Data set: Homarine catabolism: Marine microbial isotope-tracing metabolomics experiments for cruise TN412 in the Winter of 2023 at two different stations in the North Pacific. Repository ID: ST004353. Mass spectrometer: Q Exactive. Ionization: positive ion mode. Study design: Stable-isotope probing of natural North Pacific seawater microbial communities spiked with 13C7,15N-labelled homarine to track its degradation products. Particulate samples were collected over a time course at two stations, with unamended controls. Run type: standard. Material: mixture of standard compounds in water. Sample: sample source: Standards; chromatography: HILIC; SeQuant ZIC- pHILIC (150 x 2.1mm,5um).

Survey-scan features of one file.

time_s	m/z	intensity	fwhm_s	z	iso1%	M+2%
884	292.984	3.0e5	12	1	18	-
907	104.071	4.1e5	17	-	-	-
907	613.160	3.0e5	15	1	27	11
910	691.103	2.9e5	16	1	27	-
916	83.061	4.9e5	8	-	-	-
917	202.997	3.9e5	18	1	11	16
921	83.061	4.6e5	18	-	-	-
922	92.037	3.4e5	27	-	-	-
925	104.071	4.0e5	21	-	-	-
941	104.071	3.9e5	11	-	-	-
943	82.538	4.0e5	35	-	-	-
944	62.061	3.9e5	140	-	-	-
945	83.061	2.8e5	122	-	-	-
950	104.071	3.7e5	13	-	-	-
951	92.037	3.1e5	10	-	-	-
953	82.538	3.2e5	4	-	-	-
954	61.040	4.1e5	56	-	-	-
956	82.538	3.5e5	26	-	-	-
960	92.037	3.2e5	11	-	-	-
971	118.087	4.2e5	24	-	-	-
974	104.071	3.9e5	15	-	-	-
980	104.071	3.6e5	6	-	-	-
983	104.071	3.6e5	11	-	-	-
986	61.040	4.3e5	21	-	-	-
986	82.538	3.8e5	16	-	-	-
991	118.087	4.0e5	16	-	-	-
996	104.071	3.5e5	13	1	7	-
998	130.086	4.8e5	8	-	-	-
1001	189.160	2.1e7	18	1	9	-
1002	130.086	4.7e5	10	1	8	-
1004	61.040	4.4e5	57	-	-	-
1006	82.538	4.0e5	20	-	-	-
1008	118.087	3.8e5	16	-	-	-
1018	140.004	3.1e5	96	-	-	-
1020	118.087	3.4e5	13	-	-	-
1025	82.538	4.1e5	12	-	-	-
1032	118.087	3.4e5	6	-	-	-
1042	92.037	3.0e5	61	-	-	-
1043	82.538	3.5e5	17	-	-	-
1043	118.087	3.4e5	20	-	-	-
1058	61.040	3.4e5	6	-	-	-
1062	118.087	2.9e5	4	-	-	-
1063	104.071	3.1e5	27	-	-	-
1066	82.538	4.2e5	8	-	-	-
1070	155.982	5.2e5	395	-	-	-
1070	61.040	4.2e5	10	-	-	-
1072	92.037	2.8e5	42	1	7	-
1074	140.004	3.4e5	61	-	-	-
1083	118.087	4.0e5	100	-	-	-
1091	104.071	3.1e5	16	1	6	-
1100	104.071	2.9e5	8	-	-	-
1108	102.022	2.9e5	67	-	-	-
1113	140.004	3.1e5	45	-	-	-
1114	104.071	3.2e5	68	-	-	-
1120	75.056	3.2e5	105	-	-	-
1125	82.538	4.0e5	22	-	-	-
1145	257.933	1.2e6	11	-	-	-
1150	82.538	4.1e5	12	-	-	-
1153	82.538	3.5e5	4	-	-	-
1157	82.538	3.7e5	7	-	-	-
1160	75.056	3.0e5	31	-	-	-
1168	82.538	3.8e5	7	-	-	-
1172	82.538	3.6e5	4	-	-	-
1176	82.538	3.3e5	13	-	-	-
1182	118.087	3.1e5	36	-	-	-
1207	61.040	5.5e5	153	-	-	-
1214	82.538	4.0e5	38	-	-	-
1216	85.077	2.9e5	5	-	-	-
1217	118.087	3.4e5	22	-	-	-
1221	83.061	2.9e5	18	-	-	-
1224	118.087	2.9e5	5	-	-	-
1233	82.538	3.5e5	5	-	-	-
1240	118.087	3.3e5	27	-	-	-
1243	82.538	3.9e5	26	-	-	-
1245	61.040	5.0e5	23	-	-	-
1262	98.072	3.9e5	71	1	6	-
1269	75.056	3.3e5	87	-	-	-
1271	98.072	3.3e5	93	-	-	-
1290	75.056	3.2e5	19	-	-	-
1295	82.538	3.6e5	28	-	-	-
1297	95.050	3.2e5	7	-	-	-
1315	82.538	3.8e5	10	-	-	-
1323	95.050	2.9e5	10	-	-	-
1338	61.040	5.7e5	140	-	-	-
1339	75.056	3.3e5	71	-	-	-
1346	118.087	3.8e5	95	-	-	-
1347	82.538	3.9e5	28	-	-	-
1350	82.538	3.4e5	5	-	-	-
1351	95.050	3.1e5	26	-	-	-
1351	118.087	2.8e5	4	-	-	-
1357	95.050	2.8e5	6	-	-	-
1358	82.538	4.3e5	15	-	-	-
1358	60.045	3.1e5	45	-	-	-
1365	102.022	3.0e5	7	-	-	-
1366	118.087	3.5e5	11	-	-	-
1368	85.077	3.1e5	4	-	-	-
1372	118.087	3.6e5	7	-	-	-
1372	140.004	2.9e5	13	-	-	-
1374	95.050	3.7e5	16	-	-	-
1382	140.004	3.0e5	4	-	-	-
1387	140.004	3.4e5	8	-	-	-
1391	141.051	3.0e6	823	-	-	-
1391	143.049	4.6e5	757	-	-	-
1394	155.982	6.6e5	377	-	-	-
1397	95.050	5.6e5	27	-	-	-
1397	225.021	3.3e5	540	-	-	-
1398	102.022	5.6e5	32	-	-	-
1399	140.004	3.9e5	10	-	-	-
1400	118.035	4.6e5	35	-	-	-
1400	95.086	3.2e5	18	-	-	-
1401	132.966	3.1e5	32	-	-	-
1401	116.002	2.9e5	110	-	-	-
1402	102.022	5.4e5	8	-	-	-
1403	140.004	3.6e5	6	-	-	-
1405	60.045	4.0e5	34	-	-	-
1410	132.966	3.1e5	8	-	-	-
1411	60.045	4.2e5	4	1	9	-
1413	140.004	3.2e5	6	-	-	-
1414	74.061	3.1e5	25	-	-	-
1415	118.035	5.1e5	14	-	-	-
1426	118.035	5.4e5	16	1	15	-
1430	74.061	4.1e5	15	-	-	-
1432	114.956	3.4e5	31	-	-	-
1432	140.004	3.4e5	48	-	-	-
1433	84.012	5.0e5	115	-	-	-
1433	85.077	3.1e5	16	-	-	-
1434	118.035	5.6e5	4	-	-	-
1434	118.087	4.7e5	77	-	-	-
1435	97.992	2.8e6	801	-	-	-
1435	116.002	3.3e5	41	-	-	-
1436	85.077	4.3e5	4	-	-	-
1437	88.076	2.9e5	207	-	-	-
1439	82.014	3.1e6	156	-	-	-
1441	82.538	1.1e6	122	-	-	-
1441	75.056	4.4e5	25	-	-	-
1441	132.966	4.0e5	32	-	-	-
1445	100.025	4.0e6	131	-	-	-
1445	102.022	6.4e5	83	-	-	-
1449	103.087	3.7e5	12	-	-	-
1453	74.061	1.1e6	23	-	-	-
1454	114.092	4.6e5	637	-	-	-
1455	96.958	2.9e5	12	-	-	-
1456	118.035	5.9e5	22	-	-	-
1457	103.087	3.6e5	8	-	-	-
1457	116.002	3.3e5	16	-	-	-
1457	119.082	3.1e5	14	-	-	-
1457	74.061	1.2e6	7	-	-	-
1460	118.035	5.8e5	13	-	-	-
1463	118.087	3.3e5	10	1	5	-
1464	74.061	8.0e5	4	-	-	-
1469	84.012	4.1e5	6	-	-	-
1470	74.061	1.4e6	31	-	-	-
1471	85.077	8.3e5	28	-	-	-
1473	114.092	4.8e5	28	-	-	-
1475	118.035	5.7e5	15	-	-	-
1488	118.087	4.6e5	14	-	-	-
1488	100.087	3.0e5	7	-	-	-
1491	96.958	3.1e5	36	-	-	-
1492	98.072	3.6e5	70	-	-	-
